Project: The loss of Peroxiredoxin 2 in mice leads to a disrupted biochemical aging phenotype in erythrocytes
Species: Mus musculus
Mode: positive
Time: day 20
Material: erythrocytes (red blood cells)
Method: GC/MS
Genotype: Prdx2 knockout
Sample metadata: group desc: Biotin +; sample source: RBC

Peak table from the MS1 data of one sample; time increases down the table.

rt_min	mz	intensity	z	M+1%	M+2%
17.20	269.1	7.6e4	-	-	-
17.21	324.7	1.1e5	-	-	-
17.21	401.1	7.9e4	-	-	-
17.21	119.2	1.1e5	-	-	-
17.22	146.2	1.4e5	-	-	-
17.22	325.4	9.7e4	-	-	-
17.22	205.3	1.8e5	-	-	-
17.22	211.0	6.7e4	-	-	-
17.22	326.3	1.2e5	-	-	-
17.22	280.1	1.2e5	-	-	-
17.22	279.0	7.6e4	-	-	-
17.22	194.0	7.4e4	-	-	-
17.22	197.2	6.4e4	-	-	-
17.22	250.1	6.3e4	-	-	-
17.24	204.8	1.8e5	-	-	-
17.24	191.8	1.2e5	-	-	-
17.24	132.5	1.2e5	-	-	-
17.24	146.6	2.3e5	-	-	-
17.24	268.2	8.5e4	-	-	-
17.24	327.3	1.4e5	-	-	-
17.24	309.3	1.2e5	-	-	-
17.24	222.1	7.7e4	-	-	-
17.24	165.1	6.9e4	-	-	-
17.25	415.0	1.2e5	-	-	-
17.25	399.1	8.9e4	-	-	-
17.25	72.1	2.1e5	-	-	-
17.25	401.1	8.9e4	-	-	-
17.25	176.1	7.5e4	-	-	-
17.25	203.3	7.1e4	-	-	-
17.26	95.8	1.4e5	-	-	-
17.26	189.5	6.5e4	-	-	-
17.26	326.5	7.2e4	-	-	-
17.27	266.2	9.9e4	-	-	-
17.27	95.3	9.6e4	-	-	-
17.27	81.2	6.6e4	-	-	-
17.27	78.1	6.3e4	-	-	-
17.27	205.4	2.0e5	-	-	-
17.27	176.8	1.1e5	-	-	-
17.27	210.2	9.0e4	-	-	-
17.27	324.5	7.4e4	-	-	-
